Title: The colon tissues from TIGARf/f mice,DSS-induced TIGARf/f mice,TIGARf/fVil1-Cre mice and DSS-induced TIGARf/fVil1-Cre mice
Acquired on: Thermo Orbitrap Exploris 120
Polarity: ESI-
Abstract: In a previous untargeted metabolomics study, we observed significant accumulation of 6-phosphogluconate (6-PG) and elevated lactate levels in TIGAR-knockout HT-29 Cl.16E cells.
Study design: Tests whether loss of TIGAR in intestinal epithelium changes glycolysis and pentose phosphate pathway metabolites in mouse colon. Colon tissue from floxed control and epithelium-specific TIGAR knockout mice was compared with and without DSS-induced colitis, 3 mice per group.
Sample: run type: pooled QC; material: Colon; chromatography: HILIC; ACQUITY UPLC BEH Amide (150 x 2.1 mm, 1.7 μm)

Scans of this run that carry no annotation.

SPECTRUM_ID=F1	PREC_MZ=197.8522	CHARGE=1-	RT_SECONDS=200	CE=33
#	MZ	Rel. Int.
1	61.9884	100
2	197.8523	33

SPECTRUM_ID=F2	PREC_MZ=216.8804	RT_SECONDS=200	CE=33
#	MZ	Rel. Int.
1	59.0138	100
2	61.9884	10
3	132.9818	2
4	170.8876	5
5	174.9924	30
6	202.0788	12
7	203.0864	6
8	216.8807	6

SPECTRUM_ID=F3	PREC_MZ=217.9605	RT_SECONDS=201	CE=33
#	MZ	Rel. Int.
1	59.0138	100
2	60.0172	40
3	61.9884	42
4	114.9574	32
5	125.8924	41
6	158.9472	31
7	171.8853	99
8	202.0788	50
9	203.0863	28
10	217.9617	46

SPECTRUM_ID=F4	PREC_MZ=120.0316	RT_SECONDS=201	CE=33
#	MZ	Rel. Int.
1	61.9884	35
2	66.0098	2
3	79.9574	2
4	93.0207	13
5	120.0315	100

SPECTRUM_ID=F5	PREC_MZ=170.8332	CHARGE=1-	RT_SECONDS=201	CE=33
#	MZ	Rel. Int.
1	61.9885	2
2	128.9013	1
3	143.0608	1
4	144.0447	1
5	170.8333	100

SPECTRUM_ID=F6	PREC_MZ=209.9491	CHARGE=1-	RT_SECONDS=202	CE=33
#	MZ	Rel. Int.
1	61.9884	100
2	84.9905	2
3	202.0788	12
4	203.0866	5
5	209.9492	85

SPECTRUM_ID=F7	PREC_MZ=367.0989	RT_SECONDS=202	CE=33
#	MZ	Rel. Int.
1	61.9883	100
2	202.0788	19
3	203.0864	9
4	367.0970	4

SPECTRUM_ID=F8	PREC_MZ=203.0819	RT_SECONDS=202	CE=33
#	MZ	Rel. Int.
1	59.0139	100
2	60.0175	3
3	61.9884	39
4	63.9928	2
5	112.0405	3
6	143.9277	7
7	159.0334	5
8	160.9774	3
9	174.9936	14
10	201.0721	3

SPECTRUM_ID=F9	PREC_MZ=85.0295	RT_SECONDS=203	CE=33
#	MZ	Rel. Int.
1	57.9934	100
2	85.0295	54

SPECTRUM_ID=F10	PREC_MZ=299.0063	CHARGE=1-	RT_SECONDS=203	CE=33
#	MZ	Rel. Int.
1	59.0138	44
2	174.9924	18
3	202.0788	38
4	203.0861	18
5	217.0030	100
6	299.0081	2

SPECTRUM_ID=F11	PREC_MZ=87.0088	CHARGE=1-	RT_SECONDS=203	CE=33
#	MZ	Rel. Int.
1	59.0139	8
2	59.1319	7
3	62.1059	5
4	70.1587	7
5	87.0088	100

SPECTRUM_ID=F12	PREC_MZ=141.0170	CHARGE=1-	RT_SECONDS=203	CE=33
#	MZ	Rel. Int.
1	59.0139	100
2	141.0170	9

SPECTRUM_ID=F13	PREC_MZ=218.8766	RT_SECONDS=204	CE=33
#	MZ	Rel. Int.
1	59.0139	47
2	61.9884	100
3	80.9169	12
4	115.9551	13
5	159.9452	19
6	172.8838	43
7	174.9687	21
8	202.0788	34
9	203.0871	16
10	218.8770	56

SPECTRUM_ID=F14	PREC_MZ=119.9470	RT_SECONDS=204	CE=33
#	MZ	Rel. Int.
1	61.9884	100
2	66.0098	6
3	79.9574	5
4	93.0207	42
5	119.9471	20

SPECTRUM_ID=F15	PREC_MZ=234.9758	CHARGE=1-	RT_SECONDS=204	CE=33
#	MZ	Rel. Int.
1	59.0139	100
2	87.9829	2
3	131.9728	5
4	175.9624	6
5	190.9858	4
6	202.0788	7
7	203.0867	4
8	234.9760	29

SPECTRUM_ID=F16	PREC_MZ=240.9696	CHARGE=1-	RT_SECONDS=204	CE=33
#	MZ	Rel. Int.
1	59.0138	100
2	61.9884	24
3	196.9796	6
4	197.1546	3
5	202.0788	23
6	203.0869	10
7	240.9697	33

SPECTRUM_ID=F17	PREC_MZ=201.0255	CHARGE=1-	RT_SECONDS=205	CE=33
#	MZ	Rel. Int.
1	59.0139	100
2	61.9884	16
3	141.9323	3
4	157.0353	4
5	159.0151	4
6	201.0255	64

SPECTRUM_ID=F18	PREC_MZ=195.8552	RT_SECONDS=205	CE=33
#	MZ	Rel. Int.
1	61.9883	100
2	195.8551	27

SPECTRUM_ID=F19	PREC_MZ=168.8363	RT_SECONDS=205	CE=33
#	MZ	Rel. Int.
1	126.9036	1
2	168.8361	100

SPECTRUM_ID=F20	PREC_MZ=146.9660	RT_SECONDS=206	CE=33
#	MZ	Rel. Int.
1	61.9884	100
2	146.9660	12

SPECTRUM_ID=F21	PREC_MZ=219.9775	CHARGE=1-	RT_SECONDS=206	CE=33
#	MZ	Rel. Int.
1	59.0138	4
2	61.9883	100
3	116.9527	4
4	127.8894	4
5	160.9428	4
6	173.8822	8
7	202.0788	14
8	203.0868	6
9	219.9782	25

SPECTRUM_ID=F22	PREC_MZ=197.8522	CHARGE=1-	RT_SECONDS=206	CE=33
#	MZ	Rel. Int.
1	61.9884	100
2	197.8524	32

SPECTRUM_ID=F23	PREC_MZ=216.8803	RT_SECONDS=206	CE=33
#	MZ	Rel. Int.
1	59.0139	100
2	61.9884	15
3	170.8877	8
4	174.9926	30
5	202.0788	10
6	203.0864	5
7	216.8807	11

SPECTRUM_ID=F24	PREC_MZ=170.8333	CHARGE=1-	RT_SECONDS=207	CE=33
#	MZ	Rel. Int.
1	61.9883	1
2	144.0447	1
3	170.8331	100

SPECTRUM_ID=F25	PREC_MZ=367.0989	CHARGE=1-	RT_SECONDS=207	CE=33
#	MZ	Rel. Int.
1	61.9883	100
2	202.0788	4
3	203.0868	2
4	367.0982	5

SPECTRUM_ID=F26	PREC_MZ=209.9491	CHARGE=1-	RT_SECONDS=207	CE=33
#	MZ	Rel. Int.
1	61.9883	100
2	84.9907	2
3	202.0788	8
4	203.0864	4
5	209.9488	94

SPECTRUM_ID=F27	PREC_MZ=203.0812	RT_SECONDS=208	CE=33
#	MZ	Rel. Int.
1	59.0138	100
2	60.0172	3
3	61.9885	34
4	132.9824	3
5	143.9274	4
6	143.9507	3
7	159.0333	4
8	160.9774	4
9	161.0130	5
10	174.9927	12

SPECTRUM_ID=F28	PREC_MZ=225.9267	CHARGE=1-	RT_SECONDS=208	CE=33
#	MZ	Rel. Int.
1	59.0138	15
2	61.9884	100
3	125.8997	5
4	140.9856	3
5	166.0510	2
6	181.9606	5
7	202.0788	30
8	203.0864	15
9	225.9264	78

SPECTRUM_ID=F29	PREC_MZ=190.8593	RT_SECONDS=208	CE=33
#	MZ	Rel. Int.
1	59.0138	2
2	61.9884	11
3	131.9734	2
4	141.0248	2
5	144.8664	100
6	190.8594	34

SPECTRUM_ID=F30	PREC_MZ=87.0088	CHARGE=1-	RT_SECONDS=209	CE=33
#	MZ	Rel. Int.
1	51.8428	8
2	59.6605	8
3	60.2444	7
4	80.9900	7
5	87.0089	100

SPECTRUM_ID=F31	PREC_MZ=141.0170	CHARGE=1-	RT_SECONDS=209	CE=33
#	MZ	Rel. Int.
1	59.0139	100
2	141.0171	9

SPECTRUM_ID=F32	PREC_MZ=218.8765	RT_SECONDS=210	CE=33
#	MZ	Rel. Int.
1	59.0139	39
2	61.9884	100
3	80.9168	17
4	115.9552	11
5	159.9450	16
6	172.8839	48
7	174.9687	14
8	202.0788	55
9	203.0871	26
10	218.8768	59

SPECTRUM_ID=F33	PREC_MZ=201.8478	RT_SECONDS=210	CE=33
#	MZ	Rel. Int.
1	59.0139	27
2	60.0173	4
3	61.9884	100
4	116.9289	3
5	142.9298	4
6	143.9914	2
7	157.9534	2
8	201.8479	32

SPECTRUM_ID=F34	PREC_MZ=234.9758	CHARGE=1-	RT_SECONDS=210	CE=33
#	MZ	Rel. Int.
1	59.0138	100
2	87.9828	2
3	131.9727	5
4	175.9623	5
5	190.9861	5
6	202.0788	14
7	203.0863	7
8	234.9759	32

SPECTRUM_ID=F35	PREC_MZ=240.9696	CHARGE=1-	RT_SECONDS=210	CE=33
#	MZ	Rel. Int.
1	59.0138	100
2	61.9883	20
3	196.9803	5
4	197.1560	4
5	202.0788	39
6	203.0866	21
7	225.0270	3
8	240.9693	30

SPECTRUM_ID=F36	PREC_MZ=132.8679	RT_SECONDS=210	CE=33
#	MZ	Rel. Int.
1	76.9308	1
2	97.9195	1
3	132.8679	100

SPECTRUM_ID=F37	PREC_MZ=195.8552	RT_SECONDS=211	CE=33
#	MZ	Rel. Int.
1	61.9883	100
2	195.8552	31

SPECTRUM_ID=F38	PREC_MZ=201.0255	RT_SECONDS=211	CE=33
#	MZ	Rel. Int.
1	59.0138	100
2	61.9884	17
3	141.9321	2
4	157.0358	6
5	159.0147	3
6	201.0255	58

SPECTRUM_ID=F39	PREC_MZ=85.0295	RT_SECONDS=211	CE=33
#	MZ	Rel. Int.
1	57.9934	100
2	85.0297	25

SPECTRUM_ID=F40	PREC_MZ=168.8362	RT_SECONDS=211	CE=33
#	MZ	Rel. Int.
1	168.7979	1
2	168.8363	100
3	168.9889	2

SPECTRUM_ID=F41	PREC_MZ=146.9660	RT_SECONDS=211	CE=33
#	MZ	Rel. Int.
1	61.9884	100
2	119.0238	3
3	146.9659	11

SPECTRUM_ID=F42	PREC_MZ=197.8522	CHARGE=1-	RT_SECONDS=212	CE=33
#	MZ	Rel. Int.
1	61.9884	100
2	197.8523	34

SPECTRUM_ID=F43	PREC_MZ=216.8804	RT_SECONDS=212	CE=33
#	MZ	Rel. Int.
1	59.0139	100
2	61.9884	20
3	78.9189	2
4	80.9171	3
5	132.9823	3
6	170.8876	12
7	174.9926	32
8	202.0788	15
9	203.0872	7
10	216.8810	11

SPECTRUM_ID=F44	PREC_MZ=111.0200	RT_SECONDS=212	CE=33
#	MZ	Rel. Int.
1	67.0190	8
2	111.0202	100

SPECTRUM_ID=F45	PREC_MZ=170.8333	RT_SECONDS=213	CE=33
#	MZ	Rel. Int.
1	61.9884	1
2	170.8333	100

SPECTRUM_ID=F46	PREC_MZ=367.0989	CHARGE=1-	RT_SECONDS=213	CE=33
#	MZ	Rel. Int.
1	61.9883	100
2	202.0788	5
3	203.0863	3
4	367.0985	5

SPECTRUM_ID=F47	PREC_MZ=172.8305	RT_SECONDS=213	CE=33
#	MZ	Rel. Int.
1	61.9884	1
2	172.8306	100

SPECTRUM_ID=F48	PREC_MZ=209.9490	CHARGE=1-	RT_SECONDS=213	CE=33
#	MZ	Rel. Int.
1	61.9883	100
2	202.0788	12
3	203.0859	6
4	209.9490	85

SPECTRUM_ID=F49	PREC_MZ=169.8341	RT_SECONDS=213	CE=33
#	MZ	Rel. Int.
1	132.8680	30
2	134.8654	100
3	169.8341	67

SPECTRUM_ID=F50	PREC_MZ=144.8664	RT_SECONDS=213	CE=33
#	MZ	Rel. Int.
1	61.9884	3
2	66.0098	8
3	71.0502	4
4	117.0208	6
5	144.8663	100

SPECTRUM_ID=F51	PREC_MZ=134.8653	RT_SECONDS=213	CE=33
#	MZ	Rel. Int.
1	66.0098	8
2	92.0254	1
3	93.0204	5
4	99.9257	2
5	108.0315	6
6	134.8653	100

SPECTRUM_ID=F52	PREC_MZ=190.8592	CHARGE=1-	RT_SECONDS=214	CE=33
#	MZ	Rel. Int.
1	61.9883	8
2	144.8664	100
3	147.0333	7
4	190.8593	31

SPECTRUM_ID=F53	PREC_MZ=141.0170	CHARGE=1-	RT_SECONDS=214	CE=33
#	MZ	Rel. Int.
1	59.0138	100
2	141.0168	9

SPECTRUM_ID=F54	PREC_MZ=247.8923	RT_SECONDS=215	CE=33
#	MZ	Rel. Int.
1	61.9884	100
2	63.9928	2
3	201.0684	4
4	201.8996	24
5	202.0788	91
6	203.0531	3
7	203.0867	50
8	247.8930	65

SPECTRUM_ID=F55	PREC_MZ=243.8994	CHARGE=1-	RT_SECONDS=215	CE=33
#	MZ	Rel. Int.
1	61.9884	100
2	197.9064	27
3	202.0788	14
4	203.0868	7
5	243.8992	78

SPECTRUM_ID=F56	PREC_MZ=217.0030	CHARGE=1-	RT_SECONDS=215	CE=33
#	MZ	Rel. Int.
1	59.0139	37
2	61.9884	100
3	80.9168	14
4	85.0042	11
5	115.9552	12
6	159.9452	15
7	172.8838	47
8	174.9682	13
9	202.0788	85
10	203.0867	41

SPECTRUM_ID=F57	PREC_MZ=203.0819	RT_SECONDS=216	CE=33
#	MZ	Rel. Int.
1	59.0139	100
2	61.9886	13
3	85.9742	4
4	114.0118	4
5	143.9281	5
6	159.0335	5
7	174.9934	9
8	201.0711	7

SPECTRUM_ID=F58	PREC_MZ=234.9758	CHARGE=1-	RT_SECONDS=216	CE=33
#	MZ	Rel. Int.
1	59.0138	100
2	87.9828	3
3	131.9729	4
4	175.9627	5
5	190.9862	4
6	202.0788	21
7	203.0865	11
8	234.9757	31

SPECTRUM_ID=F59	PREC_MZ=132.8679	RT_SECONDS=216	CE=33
#	MZ	Rel. Int.
1	132.8679	100
2	133.0157	1
3	133.0272	3
4	133.0395	3

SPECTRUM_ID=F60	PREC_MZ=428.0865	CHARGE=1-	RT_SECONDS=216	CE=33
#	MZ	Rel. Int.
1	79.9574	14
2	94.9808	11
3	122.9758	100
4	202.0788	27
5	203.0866	12

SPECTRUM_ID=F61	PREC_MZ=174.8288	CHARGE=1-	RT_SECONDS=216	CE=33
#	MZ	Rel. Int.
1	59.0138	5
2	60.0005	1
3	132.9818	3
4	174.8283	100

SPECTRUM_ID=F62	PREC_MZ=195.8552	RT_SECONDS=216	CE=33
#	MZ	Rel. Int.
1	61.9884	100
2	195.8556	25

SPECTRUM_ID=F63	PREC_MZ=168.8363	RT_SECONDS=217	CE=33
#	MZ	Rel. Int.
1	148.0805	1
2	155.9394	1
3	168.8362	100

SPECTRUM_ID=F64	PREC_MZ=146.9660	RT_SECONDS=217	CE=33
#	MZ	Rel. Int.
1	61.9884	100
2	146.9660	12

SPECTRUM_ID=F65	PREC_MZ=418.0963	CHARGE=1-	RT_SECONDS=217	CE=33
#	MZ	Rel. Int.
1	68.9958	52
2	112.9856	100
3	201.0716	3
4	202.0788	51
5	203.0869	27
6	418.0970	5

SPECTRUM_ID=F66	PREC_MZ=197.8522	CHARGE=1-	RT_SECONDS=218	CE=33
#	MZ	Rel. Int.
1	61.9883	100
2	197.8522	30

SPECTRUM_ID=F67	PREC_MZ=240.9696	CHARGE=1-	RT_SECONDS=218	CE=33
#	MZ	Rel. Int.
1	59.0138	100
2	61.9884	17
3	196.9798	6
4	197.1551	4
5	201.0699	2
6	202.0788	47
7	203.0867	22
8	240.9694	29

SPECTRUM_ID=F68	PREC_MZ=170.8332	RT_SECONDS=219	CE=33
#	MZ	Rel. Int.
1	61.9884	1
2	170.8332	100

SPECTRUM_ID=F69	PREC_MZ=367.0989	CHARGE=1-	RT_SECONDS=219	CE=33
#	MZ	Rel. Int.
1	61.9883	100
2	202.0788	8
3	203.0866	3
4	367.0985	5

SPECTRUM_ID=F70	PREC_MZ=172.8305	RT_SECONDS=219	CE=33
#	MZ	Rel. Int.
1	172.8308	100

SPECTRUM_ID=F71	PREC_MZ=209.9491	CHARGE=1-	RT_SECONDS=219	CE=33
#	MZ	Rel. Int.
1	61.9884	100
2	84.9906	3
3	202.0788	14
4	203.0864	8
5	209.9491	88

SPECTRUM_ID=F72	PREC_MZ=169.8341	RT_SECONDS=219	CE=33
#	MZ	Rel. Int.
1	132.8679	32
2	134.8654	100
3	169.8341	67

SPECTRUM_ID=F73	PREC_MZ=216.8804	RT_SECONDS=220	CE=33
#	MZ	Rel. Int.
1	59.0139	100
2	61.9884	18
3	78.9188	2
4	80.9168	3
5	132.9819	2
6	170.8875	9
7	174.9926	33
8	202.0788	16
9	203.0868	7
10	216.8808	12

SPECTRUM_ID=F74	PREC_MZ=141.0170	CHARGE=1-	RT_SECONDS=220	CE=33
#	MZ	Rel. Int.
1	59.0139	100
2	141.0170	9

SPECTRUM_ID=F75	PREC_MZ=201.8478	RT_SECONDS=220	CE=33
#	MZ	Rel. Int.
1	59.0139	23
2	61.9884	100
3	142.9295	3
4	201.8479	33

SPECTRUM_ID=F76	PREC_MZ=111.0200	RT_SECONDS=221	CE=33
#	MZ	Rel. Int.
1	65.9985	6
2	81.9457	6
3	111.0203	100

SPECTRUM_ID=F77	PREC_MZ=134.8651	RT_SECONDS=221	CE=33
#	MZ	Rel. Int.
1	66.0098	8
2	93.0205	4
3	99.9260	1
4	108.0318	4
5	134.8654	100

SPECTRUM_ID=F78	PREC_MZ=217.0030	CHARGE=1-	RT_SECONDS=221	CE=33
#	MZ	Rel. Int.
1	59.0138	32
2	61.9883	100
3	78.9192	9
4	80.9168	13
5	115.9554	8
6	159.9449	10
7	172.8835	40
8	174.9681	11
9	202.0788	55
10	203.0865	25

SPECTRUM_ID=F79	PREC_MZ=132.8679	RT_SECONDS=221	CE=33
#	MZ	Rel. Int.
1	67.0717	1
2	112.8815	1
3	132.8680	100

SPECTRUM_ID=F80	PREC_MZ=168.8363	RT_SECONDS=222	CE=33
#	MZ	Rel. Int.
1	120.8528	1
2	162.1996	1
3	168.8362	100

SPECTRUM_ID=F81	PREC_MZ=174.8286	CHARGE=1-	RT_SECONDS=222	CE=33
#	MZ	Rel. Int.
1	59.0139	3
2	65.8886	1
3	103.1386	1
4	132.9823	1
5	174.8284	100

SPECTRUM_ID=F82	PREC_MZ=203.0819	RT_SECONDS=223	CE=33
#	MZ	Rel. Int.
1	59.0138	100
2	61.9884	23
3	143.9272	5
4	174.9930	7
5	175.0523	5
6	201.0711	7

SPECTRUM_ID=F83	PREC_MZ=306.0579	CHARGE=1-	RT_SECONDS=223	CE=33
#	MZ	Rel. Int.
1	61.9883	100
2	202.0788	17
3	203.0863	9

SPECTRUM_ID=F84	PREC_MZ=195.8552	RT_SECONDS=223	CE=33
#	MZ	Rel. Int.
1	61.9884	100
2	195.8553	29

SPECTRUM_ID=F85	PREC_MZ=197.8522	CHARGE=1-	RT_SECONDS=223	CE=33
#	MZ	Rel. Int.
1	61.9884	100
2	197.8523	31

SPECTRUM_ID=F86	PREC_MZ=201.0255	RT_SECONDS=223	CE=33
#	MZ	Rel. Int.
1	59.0138	100
2	61.9883	12
3	157.0356	5
4	159.0149	3
5	201.0255	57

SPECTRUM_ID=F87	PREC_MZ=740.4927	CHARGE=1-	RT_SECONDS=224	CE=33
#	MZ	Rel. Int.
1	61.9884	100
2	202.0788	3
3	740.4931	37

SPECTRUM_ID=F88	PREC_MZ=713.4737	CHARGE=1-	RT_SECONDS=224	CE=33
#	MZ	Rel. Int.
1	202.0788	5
2	203.0861	3
3	677.4951	2
4	713.4730	100

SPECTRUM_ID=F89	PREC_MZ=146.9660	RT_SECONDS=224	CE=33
#	MZ	Rel. Int.
1	61.9884	100
2	119.0238	3
3	146.9660	12

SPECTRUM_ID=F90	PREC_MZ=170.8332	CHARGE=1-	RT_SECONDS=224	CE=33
#	MZ	Rel. Int.
1	53.0174	1
2	170.8333	100

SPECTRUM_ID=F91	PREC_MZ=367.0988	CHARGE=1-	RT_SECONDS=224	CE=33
#	MZ	Rel. Int.
1	61.9884	100
2	202.0788	7
3	203.0867	4
4	367.0988	5

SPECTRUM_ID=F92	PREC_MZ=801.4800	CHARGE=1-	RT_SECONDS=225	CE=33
#	MZ	Rel. Int.
1	79.9574	11
2	94.9809	12
3	122.9758	100
4	202.0788	7
5	203.0861	3
6	801.4807	9

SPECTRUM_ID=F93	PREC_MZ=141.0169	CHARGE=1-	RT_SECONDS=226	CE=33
#	MZ	Rel. Int.
1	59.0138	100
2	141.0170	9

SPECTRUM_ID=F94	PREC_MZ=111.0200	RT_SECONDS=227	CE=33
#	MZ	Rel. Int.
1	68.0252	12
2	111.0202	100

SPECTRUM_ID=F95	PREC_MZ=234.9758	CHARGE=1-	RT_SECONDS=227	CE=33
#	MZ	Rel. Int.
1	59.0138	100
2	131.9726	4
3	175.9625	4
4	190.9860	4
5	202.0788	21
6	203.0862	11
7	234.9761	30

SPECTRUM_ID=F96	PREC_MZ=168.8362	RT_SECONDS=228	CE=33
#	MZ	Rel. Int.
1	61.0547	1
2	97.0659	1
3	168.8362	100

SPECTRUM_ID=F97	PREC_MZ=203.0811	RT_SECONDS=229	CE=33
#	MZ	Rel. Int.
1	59.0138	100
2	61.9884	10
3	143.9275	5
4	165.8480	4
5	174.9922	8
6	201.0718	5

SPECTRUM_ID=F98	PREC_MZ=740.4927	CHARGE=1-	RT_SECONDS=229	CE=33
#	MZ	Rel. Int.
1	61.9883	100
2	202.0788	4
3	203.0858	2
4	740.4918	33

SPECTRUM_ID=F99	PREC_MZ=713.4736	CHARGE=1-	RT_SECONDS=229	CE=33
#	MZ	Rel. Int.
1	202.0788	8
2	203.0863	4
3	217.0040	1
4	677.4986	2
5	713.4730	100

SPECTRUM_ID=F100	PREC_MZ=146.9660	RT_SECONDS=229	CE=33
#	MZ	Rel. Int.
1	61.9884	100
2	146.9660	11
